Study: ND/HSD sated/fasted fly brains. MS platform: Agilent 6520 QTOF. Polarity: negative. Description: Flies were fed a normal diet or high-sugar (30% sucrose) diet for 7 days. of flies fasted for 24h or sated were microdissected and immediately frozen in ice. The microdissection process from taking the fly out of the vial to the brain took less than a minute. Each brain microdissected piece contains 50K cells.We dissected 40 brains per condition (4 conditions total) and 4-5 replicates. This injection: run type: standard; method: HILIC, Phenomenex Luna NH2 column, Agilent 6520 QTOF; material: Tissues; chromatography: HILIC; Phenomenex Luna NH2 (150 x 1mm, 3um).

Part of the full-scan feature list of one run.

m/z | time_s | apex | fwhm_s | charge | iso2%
417.070 | 556 | 7.1e2 | 6 | - | -
281.246 | 556 | 5.3e2 | 13 | - | -
253.020 | 558 | 7.4e2 | 31 | - | -
1030.010 | 559 | 9.1e2 | 30 | - | -
261.057 | 559 | 6.6e2 | 13 | - | -
235.183 | 560 | 9.1e2 | 14 | - | -
150.937 | 560 | 8.7e2 | 10 | - | -
152.936 | 560 | 8.3e2 | 12 | - | -
114.926 | 560 | 7.5e2 | 57 | - | -
176.927 | 561 | 1.3e3 | 8 | - | -
214.912 | 561 | 1.1e3 | 14 | - | -
177.037 | 561 | 7.0e2 | 14 | - | -
205.160 | 562 | 6.1e2 | 20 | - | -
173.077 | 562 | 5.9e2 | 26 | - | -
287.907 | 562 | 5.7e2 | 11 | - | -
258.918 | 563 | 1.1e3 | 7 | - | -
94.981 | 563 | 9.7e2 | 18 | - | -
285.044 | 564 | 7.9e2 | 22 | - | -
325.020 | 565 | 6.4e2 | 15 | - | -
134.973 | 566 | 1.1e3 | 55 | - | -
958.975 | 566 | 5.7e2 | 24 | - | -
272.881 | 566 | 5.7e2 | 12 | - | -
230.916 | 567 | 6.3e2 | 33 | - | -
216.920 | 567 | 5.3e2 | 6 | - | -
386.817 | 568 | 7.4e2 | 35 | - | -
115.076 | 569 | 1.2e3 | 38 | - | -
198.956 | 570 | 6.1e2 | 6 | - | -
196.905 | 571 | 5.4e2 | 9 | - | -
254.906 | 572 | 1.0e3 | 25 | - | -
241.218 | 574 | 5.7e2 | 18 | - | -
208.070 | 576 | 1.2e3 | 86 | - | -
193.054 | 576 | 1.1e3 | 12 | - | -
1030.011 | 576 | 9.1e2 | 17 | - | -
354.847 | 576 | 6.3e2 | 12 | - | -
253.018 | 576 | 5.6e2 | 5 | - | -
209.069 | 577 | 6.2e2 | 10 | - | -
256.238 | 577 | 5.5e2 | 9 | - | -
254.958 | 578 | 1.1e3 | 42 | - | -
285.045 | 578 | 8.1e2 | 29 | - | -
129.092 | 578 | 5.9e2 | 36 | - | -
281.247 | 578 | 5.7e2 | 36 | - | -
121.029 | 579 | 7.2e2 | 30 | - | -
188.938 | 580 | 1.1e3 | 43 | - | -
209.934 | 580 | 6.0e2 | 16 | - | -
227.203 | 581 | 8.6e2 | 11 | - | -
174.057 | 581 | 6.1e2 | 18 | - | -
358.881 | 582 | 6.2e2 | 6 | - | -
241.214 | 582 | 5.2e2 | 6 | - | -
1030.014 | 584 | 1.0e3 | 29 | - | -
214.916 | 584 | 9.7e2 | 14 | - | -
1042.040 | 584 | 6.7e2 | 38 | - | -
366.882 | 584 | 5.7e2 | 12 | - | -
209.065 | 584 | 5.7e2 | 7 | - | -
287.911 | 585 | 9.4e2 | 68 | - | -
177.039 | 586 | 8.9e2 | 33 | - | -
272.881 | 588 | 5.6e2 | 14 | - | -
293.888 | 588 | 5.5e2 | 24 | - | -
270.885 | 589 | 1.2e3 | 6 | - | -
156.986 | 590 | 6.6e2 | 7 | - | -
212.914 | 591 | 7.7e2 | 22 | - | -
1015.984 | 591 | 6.0e2 | 43 | - | -
388.815 | 591 | 5.7e2 | 28 | - | -
256.236 | 593 | 6.8e2 | 22 | - | -
199.169 | 593 | 6.3e2 | 45 | - | -
253.019 | 594 | 7.0e2 | 23 | - | -
280.983 | 594 | 5.6e2 | 11 | - | -
271.080 | 596 | 5.3e2 | 17 | - | -
354.855 | 597 | 6.7e2 | 19 | - | -
325.025 | 598 | 6.8e2 | 11 | - | -
196.902 | 598 | 5.6e2 | 19 | - | -
115.077 | 599 | 7.2e2 | 15 | - | -
205.158 | 599 | 5.6e2 | 16 | - | -
188.940 | 600 | 1.0e3 | 9 | - | -
294.889 | 600 | 5.3e2 | 12 | - | -
958.969 | 601 | 6.6e2 | 47 | - | -
212.910 | 601 | 6.2e2 | 9 | - | -
193.053 | 602 | 1.1e3 | 87 | - | -
119.977 | 602 | 6.2e2 | 8 | - | -
352.854 | 603 | 1.0e3 | 8 | - | -
164.002 | 603 | 6.3e2 | 11 | - | -
370.864 | 603 | 5.8e2 | 33 | - | -
177.033 | 604 | 8.1e2 | 7 | - | -
285.044 | 604 | 7.5e2 | 57 | - | -
254.903 | 605 | 1.0e3 | 52 | - | -
216.915 | 605 | 6.0e2 | 6 | - | -
270.882 | 608 | 1.2e3 | 10 | - | -
325.019 | 608 | 9.4e2 | 61 | - | -
807.984 | 609 | 5.8e2 | 25 | - | -
180.989 | 609 | 5.3e2 | 14 | - | -
177.037 | 613 | 7.7e2 | 4 | - | -
256.233 | 615 | 6.4e2 | 8 | - | -
270.886 | 620 | 9.8e2 | 7 | - | -
274.878 | 620 | 6.1e2 | 8 | - | -
285.100 | 621 | 1.1e3 | 8 | - | -
186.975 | 621 | 5.7e2 | 19 | - | -
968.003 | 622 | 7.9e2 | 25 | - | -
256.238 | 629 | 6.1e2 | 14 | - | -
327.010 | 629 | 5.3e2 | 12 | - | -
212.908 | 630 | 5.6e2 | 12 | - | -
983.995 | 631 | 6.4e2 | 29 | - | -
294.891 | 631 | 6.4e2 | 10 | - | -
227.200 | 633 | 8.2e2 | 23 | - | -
293.888 | 633 | 7.6e2 | 26 | - | -
354.851 | 634 | 5.5e2 | 14 | - | -
364.888 | 636 | 1.3e3 | 84 | - | -
270.882 | 638 | 1.2e3 | 47 | - | -
214.914 | 639 | 1.0e3 | 46 | - | -
199.170 | 639 | 8.6e2 | 10 | - | -
794.009 | 639 | 8.6e2 | 9 | - | -
984.003 | 639 | 6.9e2 | 20 | - | -
1015.985 | 639 | 5.8e2 | 19 | - | -
807.990 | 639 | 5.5e2 | 50 | - | -
958.970 | 639 | 5.2e2 | 35 | - | -
325.023 | 640 | 7.9e2 | 8 | - | -
294.896 | 640 | 6.0e2 | 8 | - | -
177.038 | 641 | 7.8e2 | 7 | - | -
366.885 | 642 | 7.5e2 | 57 | - | -
140.938 | 642 | 7.4e2 | 61 | - | -
274.879 | 642 | 6.6e2 | 27 | - | -
388.816 | 642 | 5.4e2 | 19 | - | -
115.076 | 643 | 9.6e2 | 29 | - | -
152.937 | 643 | 8.3e2 | 9 | - | -
235.179 | 643 | 8.0e2 | 19 | - | -
119.976 | 643 | 7.9e2 | 31 | - | -
370.865 | 643 | 5.8e2 | 8 | - | -
135.971 | 644 | 1.1e3 | 24 | - | -
176.931 | 644 | 9.8e2 | 10 | - | -
198.960 | 645 | 6.4e2 | 7 | - | -
270.929 | 645 | 5.7e2 | 7 | - | -
227.201 | 646 | 6.6e2 | 17 | - | -
212.914 | 647 | 7.9e2 | 18 | - | -
220.886 | 647 | 5.8e2 | 11 | - | -
171.138 | 648 | 1.3e3 | 128 | - | -
134.973 | 648 | 1.2e3 | 87 | - | -
325.018 | 648 | 9.4e2 | 60 | - | -
230.916 | 648 | 7.4e2 | 39 | - | -
129.091 | 648 | 6.4e2 | 44 | - | -
253.019 | 650 | 1.0e3 | 41 | - | -
150.935 | 650 | 9.6e2 | 16 | - | -
199.171 | 650 | 8.0e2 | 15 | - | -
327.014 | 651 | 5.8e2 | 11 | - | -
968.005 | 653 | 7.8e2 | 22 | - | -
294.895 | 657 | 6.7e2 | 13 | - | -
366.882 | 657 | 6.1e2 | 7 | - | -
137.936 | 657 | 5.9e2 | 29 | - | -
173.077 | 657 | 5.3e2 | 72 | - | -
208.071 | 658 | 1.0e3 | 23 | - | -
249.031 | 659 | 1.1e3 | 14 | - | -
352.856 | 660 | 9.3e2 | 7 | - | -
196.903 | 661 | 7.3e2 | 11 | - | -
254.905 | 662 | 1.1e3 | 50 | - | -
336.898 | 662 | 8.9e2 | 80 | - | -
186.972 | 662 | 8.0e2 | 42 | - | -
120.038 | 663 | 1.2e3 | 4 | - | -
983.989 | 663 | 9.1e2 | 10 | - | -
1031.981 | 663 | 7.8e2 | 5 | - | -
958.966 | 663 | 7.0e2 | 19 | - | -
339.033 | 663 | 6.5e2 | 13 | - | -
198.957 | 664 | 5.7e2 | 13 | - | -
352.861 | 666 | 6.3e2 | 4 | - | -
199.168 | 668 | 6.2e2 | 23 | - | -
235.180 | 668 | 6.0e2 | 25 | - | -
193.055 | 669 | 7.8e2 | 16 | - | -
210.919 | 670 | 1.3e3 | 26 | - | -
156.946 | 671 | 1.3e3 | 5 | - | -
287.908 | 673 | 5.6e2 | 12 | - | -
214.913 | 675 | 7.2e2 | 10 | - | -
247.044 | 676 | 1.3e3 | 11 | - | -
233.045 | 676 | 9.0e2 | 12 | - | -
220.889 | 677 | 7.0e2 | 13 | - | -
234.921 | 678 | 9.8e2 | 13 | - | -
956.974 | 680 | 1.3e3 | 74 | - | -
193.054 | 680 | 8.3e2 | 17 | - | -
199.171 | 680 | 5.5e2 | 18 | - | -
294.892 | 684 | 5.5e2 | 13 | - | -
192.906 | 685 | 6.9e2 | 10 | - | -
310.900 | 686 | 1.2e3 | 14 | - | -
234.919 | 687 | 1.1e3 | 6 | - | -
364.890 | 688 | 9.5e2 | 32 | - | -
233.042 | 688 | 8.8e2 | 12 | - | -
285.102 | 688 | 8.3e2 | 16 | - | -
120.036 | 689 | 6.6e2 | 39 | - | -
258.923 | 690 | 1.0e3 | 7 | - | -
285.098 | 690 | 8.1e2 | 11 | - | -
217.005 | 690 | 6.2e2 | 25 | - | -
192.901 | 691 | 9.0e2 | 56 | - | -
177.040 | 693 | 5.7e2 | 7 | - | -
968.002 | 695 | 5.5e2 | 49 | - | -
253.020 | 696 | 5.8e2 | 5 | - | -
247.044 | 697 | 1.2e3 | 16 | - | -
234.922 | 698 | 1.1e3 | 16 | - | -
199.168 | 698 | 6.5e2 | 22 | - | -
258.920 | 699 | 9.8e2 | 27 | - | -
310.896 | 700 | 1.2e3 | 18 | - | -
198.961 | 700 | 8.1e2 | 18 | - | -
257.044 | 701 | 5.9e2 | 6 | - | -
210.918 | 702 | 1.2e3 | 15 | - | -
984.004 | 702 | 6.5e2 | 15 | - | -
285.101 | 703 | 1.0e3 | 6 | - | -
214.919 | 703 | 8.4e2 | 9 | - | -
244.905 | 703 | 6.0e2 | 8 | - | -
364.888 | 704 | 7.1e2 | 7 | - | -
691.977 | 705 | 8.2e2 | 37 | - | -
246.895 | 705 | 7.4e2 | 20 | - | -
192.952 | 705 | 6.3e2 | 7 | - | -
121.029 | 705 | 5.8e2 | 23 | - | -
233.045 | 706 | 1.2e3 | 65 | - | -
158.947 | 708 | 7.7e2 | 20 | - | -
193.054 | 711 | 7.1e2 | 27 | - | -
235.181 | 711 | 6.9e2 | 29 | - | -
227.201 | 713 | 7.2e2 | 32 | - | -
234.920 | 714 | 1.1e3 | 20 | - | -
314.923 | 714 | 5.3e2 | 10 | - | -
254.903 | 715 | 1.1e3 | 21 | - | -
310.891 | 715 | 1.0e3 | 12 | - | -
150.936 | 715 | 6.0e2 | 60 | - | -
210.920 | 717 | 9.1e2 | 8 | - | -
352.857 | 717 | 7.6e2 | 18 | - | -
220.885 | 717 | 6.6e2 | 18 | - | -
244.907 | 718 | 7.4e2 | 8 | - | -
270.876 | 719 | 5.3e2 | 7 | - | -
388.816 | 721 | 5.2e2 | 41 | - | -
196.901 | 724 | 5.8e2 | 9 | - | -
1030.008 | 725 | 7.8e2 | 33 | - | -
288.911 | 725 | 7.2e2 | 7 | - | -
222.923 | 725 | 6.3e2 | 23 | - | -
230.921 | 727 | 1.1e3 | 15 | - | -
142.020 | 727 | 8.4e2 | 24 | - | -
246.978 | 727 | 8.1e2 | 16 | - | -
135.970 | 727 | 5.8e2 | 30 | - | -
177.985 | 728 | 7.8e2 | 17 | - | -
235.182 | 728 | 7.0e2 | 15 | - | -
121.027 | 728 | 6.3e2 | 13 | - | -
246.898 | 729 | 9.4e2 | 20 | - | -
238.900 | 729 | 8.2e2 | 46 | - | -
217.002 | 730 | 9.2e2 | 13 | - | -
285.098 | 730 | 8.6e2 | 13 | - | -
124.963 | 730 | 8.6e2 | 23 | - | -
214.929 | 730 | 8.2e2 | 11 | - | -
158.953 | 730 | 8.0e2 | 6 | - | -
270.930 | 730 | 7.7e2 | 29 | - | -
310.888 | 731 | 1.3e3 | 17 | - | -
230.919 | 731 | 1.0e3 | 45 | - | -
276.941 | 731 | 1.0e3 | 46 | - | -
336.906 | 731 | 7.5e2 | 9 | - | -
193.052 | 731 | 7.4e2 | 13 | - | -
262.873 | 731 | 5.8e2 | 21 | - | -
164.962 | 732 | 8.4e2 | 8 | - | -
256.236 | 732 | 6.8e2 | 11 | - | -
195.941 | 732 | 5.8e2 | 10 | - | -
216.921 | 733 | 7.5e2 | 36 | - | -
181.000 | 733 | 7.5e2 | 11 | - | -
246.980 | 734 | 1.0e3 | 14 | - | -
199.169 | 735 | 7.9e2 | 19 | - | -
180.942 | 735 | 7.1e2 | 10 | - | -
204.965 | 736 | 9.4e2 | 13 | - | -
177.982 | 736 | 7.9e2 | 15 | - | -
223.020 | 736 | 5.8e2 | 11 | - | -
158.948 | 737 | 8.5e2 | 41 | - | -
235.179 | 739 | 6.0e2 | 14 | - | -
255.958 | 740 | 5.9e2 | 12 | - | -
350.867 | 741 | 8.6e2 | 50 | - | -
181.008 | 741 | 6.1e2 | 11 | - | -
257.044 | 742 | 5.5e2 | 14 | - | -
198.909 | 743 | 7.6e2 | 38 | - | -
244.905 | 744 | 8.9e2 | 31 | - | -
216.924 | 745 | 7.1e2 | 12 | - | -
352.860 | 746 | 8.7e2 | 19 | - | -
234.924 | 746 | 8.7e2 | 8 | - | -
193.055 | 747 | 6.9e2 | 27 | - | -
192.904 | 747 | 5.5e2 | 18 | - | -
199.171 | 748 | 5.8e2 | 11 | - | -
178.980 | 748 | 5.3e2 | 22 | - | -
214.922 | 749 | 1.0e3 | 10 | - | -
246.899 | 749 | 9.0e2 | 16 | - | -
288.904 | 749 | 8.6e2 | 21 | - | -
246.982 | 749 | 5.9e2 | 9 | - | -
180.939 | 750 | 6.6e2 | 14 | - | -
292.894 | 751 | 1.0e3 | 35 | - | -
254.903 | 752 | 1.1e3 | 29 | - | -
121.030 | 752 | 5.5e2 | 28 | - | -
258.921 | 753 | 1.0e3 | 28 | - | -
270.927 | 753 | 7.0e2 | 11 | - | -
115.076 | 754 | 6.6e2 | 23 | - | -
314.920 | 754 | 5.8e2 | 10 | - | -
352.864 | 755 | 7.3e2 | 18 | - | -
140.938 | 756 | 9.4e2 | 129 | - | -
204.966 | 756 | 7.3e2 | 9 | - | -
192.955 | 756 | 6.4e2 | 50 | - | -
234.920 | 757 | 9.5e2 | 20 | - | -
358.882 | 757 | 5.2e2 | 9 | - | -
247.047 | 759 | 6.5e2 | 10 | - | -
285.100 | 760 | 9.7e2 | 36 | - | -
336.901 | 760 | 9.6e2 | 42 | - | -
350.860 | 760 | 6.7e2 | 12 | - | -
177.983 | 761 | 6.6e2 | 15 | - | -
210.916 | 762 | 1.3e3 | 27 | - | -
208.932 | 762 | 1.1e3 | 13 | - | -
158.951 | 762 | 7.6e2 | 12 | - | -
196.925 | 762 | 5.8e2 | 12 | - | -
1030.013 | 763 | 9.3e2 | 51 | 1 | -
120.037 | 763 | 9.3e2 | 13 | - | -
691.970 | 763 | 9.0e2 | 6 | - | -
233.045 | 763 | 8.6e2 | 15 | - | -
983.997 | 763 | 6.2e2 | 75 | - | -
174.058 | 764 | 6.0e2 | 20 | - | -
152.937 | 765 | 1.0e3 | 73 | - | -
192.951 | 765 | 5.2e2 | 11 | - | -
208.934 | 766 | 8.6e2 | 47 | - | -
214.923 | 766 | 8.1e2 | 14 | - | -
247.041 | 766 | 7.9e2 | 11 | - | -
246.899 | 766 | 7.5e2 | 24 | - | -
129.091 | 767 | 6.2e2 | 27 | - | -
208.070 | 768 | 7.7e2 | 49 | - | -
285.046 | 768 | 5.6e2 | 26 | - | -
181.004 | 769 | 7.0e2 | 35 | - | -
195.939 | 769 | 6.1e2 | 8 | - | -
217.004 | 771 | 8.1e2 | 19 | - | -
192.905 | 772 | 9.7e2 | 15 | - | -
216.921 | 772 | 6.7e2 | 23 | - | -
270.932 | 773 | 7.3e2 | 5 | - | -
247.045 | 774 | 9.9e2 | 14 | - | -
228.931 | 775 | 6.9e2 | 7 | - | -
246.895 | 775 | 6.2e2 | 16 | - | -
217.000 | 776 | 7.2e2 | 12 | - | -
276.942 | 776 | 6.4e2 | 11 | - | -
254.903 | 777 | 1.1e3 | 34 | - | -
208.936 | 777 | 9.3e2 | 6 | - | -
238.900 | 777 | 7.2e2 | 15 | - | -
135.970 | 777 | 5.2e2 | 30 | - | -
120.039 | 778 | 6.1e2 | 11 | - | -
233.045 | 779 | 7.6e2 | 12 | - | -
193.051 | 779 | 6.4e2 | 24 | - | -
171.138 | 780 | 1.0e3 | 27 | - | -
235.180 | 780 | 8.2e2 | 73 | - | -
124.962 | 780 | 5.8e2 | 21 | - | -
253.018 | 781 | 5.4e2 | 7 | - | -
336.898 | 788 | 8.8e2 | 12 | - | -
294.888 | 789 | 5.7e2 | 7 | - | -
176.045 | 790 | 1.1e3 | 64 | - | -
214.922 | 790 | 9.6e2 | 6 | - | -
294.892 | 790 | 7.7e2 | 19 | - | -
386.817 | 790 | 6.0e2 | 41 | - | -
156.987 | 791 | 1.3e3 | 49 | - | -
352.860 | 791 | 8.5e2 | 40 | - | -
233.043 | 791 | 7.5e2 | 20 | - | -
270.932 | 791 | 7.4e2 | 9 | - | -
246.894 | 791 | 6.1e2 | 14 | - | -
142.021 | 791 | 5.6e2 | 13 | - | -
336.904 | 792 | 1.0e3 | 4 | - | -
156.984 | 792 | 9.0e2 | 6 | - | -
171.139 | 793 | 1.0e3 | 56 | - | -
186.973 | 793 | 5.7e2 | 15 | - | -
150.938 | 795 | 7.8e2 | 63 | - | -
366.879 | 795 | 6.7e2 | 20 | - | -
227.201 | 795 | 6.2e2 | 39 | - | -
198.963 | 797 | 8.9e2 | 35 | - | -
121.029 | 797 | 7.9e2 | 48 | - | -
198.906 | 797 | 5.5e2 | 10 | - | -
238.898 | 797 | 5.4e2 | 30 | - | -
217.003 | 798 | 8.3e2 | 35 | - | -
270.928 | 798 | 7.2e2 | 9 | - | -
199.169 | 798 | 6.7e2 | 36 | - | -
276.938 | 798 | 5.9e2 | 16 | - | -
230.916 | 799 | 8.3e2 | 19 | - | -
208.069 | 799 | 6.7e2 | 16 | - | -
354.853 | 799 | 5.9e2 | 13 | - | -
691.977 | 800 | 7.2e2 | 58 | - | -
956.973 | 802 | 1.3e3 | 27 | - | -
1002.922 | 802 | 1.2e3 | 29 | - | -
1000.929 | 802 | 1.1e3 | 33 | - | -
120.038 | 802 | 9.5e2 | 15 | - | -
1031.977 | 802 | 5.7e2 | 8 | - | -
983.988 | 802 | 5.7e2 | 9 | - | -
192.953 | 803 | 9.0e2 | 59 | - | -
115.075 | 803 | 8.8e2 | 51 | - | -
193.054 | 805 | 6.3e2 | 45 | - | -
285.099 | 807 | 9.7e2 | 23 | - | -
176.043 | 809 | 9.2e2 | 12 | - | -
366.883 | 809 | 5.6e2 | 8 | - | -
274.882 | 812 | 5.8e2 | 9 | - | -
94.980 | 813 | 1.3e3 | 70 | - | -
152.935 | 813 | 7.7e2 | 34 | - | -
330.900 | 813 | 6.2e2 | 42 | - | -
150.938 | 814 | 6.1e2 | 7 | - | -
174.059 | 814 | 5.6e2 | 13 | - | -
220.887 | 815 | 1.1e3 | 11 | - | -
294.894 | 815 | 6.7e2 | 11 | - | -
249.029 | 815 | 6.1e2 | 15 | - | -
176.045 | 816 | 1.1e3 | 72 | - | -
254.898 | 817 | 7.8e2 | 12 | - | -
140.936 | 817 | 7.3e2 | 13 | - | -
186.973 | 818 | 6.5e2 | 21 | - | -
212.909 | 818 | 6.1e2 | 7 | - | -
152.938 | 818 | 5.4e2 | 12 | - | -
198.958 | 821 | 8.9e2 | 16 | - | -
247.045 | 822 | 1.0e3 | 13 | - | -
186.972 | 822 | 7.0e2 | 13 | - | -
336.897 | 823 | 1.1e3 | 32 | - | -
287.909 | 823 | 6.3e2 | 15 | - | -
